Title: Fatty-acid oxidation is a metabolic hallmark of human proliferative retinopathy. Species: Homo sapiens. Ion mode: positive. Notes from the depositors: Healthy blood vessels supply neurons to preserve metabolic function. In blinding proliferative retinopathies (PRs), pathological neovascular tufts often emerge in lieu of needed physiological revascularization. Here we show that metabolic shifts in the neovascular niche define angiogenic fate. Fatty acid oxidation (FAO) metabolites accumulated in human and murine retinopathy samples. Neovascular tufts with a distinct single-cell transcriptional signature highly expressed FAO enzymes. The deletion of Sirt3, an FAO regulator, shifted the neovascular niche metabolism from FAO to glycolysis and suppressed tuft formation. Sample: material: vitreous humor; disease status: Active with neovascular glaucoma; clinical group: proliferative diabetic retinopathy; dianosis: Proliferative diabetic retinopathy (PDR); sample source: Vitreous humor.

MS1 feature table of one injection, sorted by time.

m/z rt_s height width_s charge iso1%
162.149 475 2.6e5 4 1 9
84.911 476 7.1e5 4 - -
86.909 476 2.5e5 5 - -
102.091 476 1.1e5 43 - -
172.133 476 9.4e4 12 - -
241.204 476 4.4e5 4 2 25
166.123 476 1.3e5 4 - -
242.925 477 5.0e5 8 - -
90.977 477 2.5e5 15 - -
164.921 477 1.0e5 12 - -
134.081 477 9.0e4 5 - -
100.076 478 1.0e6 9 1 5
226.951 478 6.3e5 8 - -
132.066 478 2.4e5 5 - -
149.023 478 6.1e5 20 - -
110.060 478 1.2e5 5 - -
208.973 479 5.0e5 2 1 6
158.964 479 2.3e5 8 - -
177.123 479 9.8e4 4 - -
120.003 479 9.2e4 5 - -
80.049 479 1.0e5 57 - -
90.091 480 7.6e5 4 1 3
217.107 480 6.5e5 19 - -
116.107 480 3.4e5 4 - -
144.982 480 8.8e5 26 - -
208.973 480 6.6e5 2 1 5
132.102 480 4.5e5 22 - -
312.999 480 1.4e5 3 - -
328.973 480 1.0e5 4 - -
192.999 481 8.0e5 4 1 4
130.050 481 7.7e5 2 - -
244.154 481 6.8e5 4 1 12
87.055 481 2.7e5 7 - -
177.025 481 8.4e5 4 1 4
133.061 482 1.5e6 6 1 4
327.015 482 1.8e5 3 - -
413.063 482 1.5e5 2 - -
116.034 482 1.2e5 6 - -
499.111 482 1.1e5 2 - -
429.037 482 9.5e4 3 - -
342.989 482 9.4e4 3 - -
146.081 482 9.4e4 6 - -
114.091 482 1.2e6 20 1 5
222.988 482 1.0e6 7 1 4
427.079 482 5.0e5 2 - -
345.076 482 3.8e5 3 - -
361.049 482 2.2e5 3 - -
443.053 482 1.9e5 2 - -
595.130 482 1.5e5 3 - -
259.028 482 1.0e5 2 - -
131.118 483 1.3e6 4 1 6
513.127 483 9.3e5 3 1 15
529.101 483 3.7e5 3 1 13
681.178 483 3.4e5 3 - -
697.151 483 1.7e5 3 - -
171.149 483 1.7e6 38 - -
101.071 483 1.1e6 2 - -
391.039 483 3.7e5 8 - -
375.065 484 1.5e6 8 - -
711.167 484 8.5e5 7 1 24
155.043 484 4.7e5 7 - -
727.141 484 2.2e5 5 - -
200.128 484 8.9e4 4 - -
559.090 485 3.8e5 7 1 17
224.986 485 1.4e5 8 - -
787.205 485 1.1e5 5 - -
360.088 485 9.6e4 5 - -
193.058 485 3.8e5 5 - -
337.109 485 3.6e5 6 1 17
124.037 485 2.7e5 3 - -
347.065 485 2.6e5 4 - -
186.029 485 2.1e5 4 - -
619.155 485 1.5e5 7 - -
166.086 485 1.5e5 14 - -
371.101 485 1.3e5 3 - -
331.092 485 1.2e5 4 - -
153.029 485 1.1e5 3 - -
479.050 485 9.0e4 6 - -
186.036 486 1.3e6 5 1 12
171.076 486 8.1e5 5 1 9
168.006 486 7.7e5 5 - -
131.047 486 3.9e5 4 - -
537.098 486 3.3e5 6 - -
147.279 486 2.6e5 4 - -
169.308 486 1.9e5 5 - -
146.875 486 1.5e5 5 - -
700.171 486 1.4e5 2 - -
168.810 486 1.2e5 5 - -
377.063 486 1.2e5 8 - -
353.074 486 1.1e5 6 - -
85.028 486 9.5e4 3 - -
705.149 486 6.2e5 6 1 23
360.094 486 4.7e5 8 - -
369.047 486 4.2e5 5 - -
102.055 486 2.9e5 5 - -
209.012 486 2.7e5 7 - -
242.022 486 2.6e5 6 - -
532.120 486 2.2e5 4 - -
682.159 486 2.1e5 4 - -
376.068 486 1.5e5 8 - -
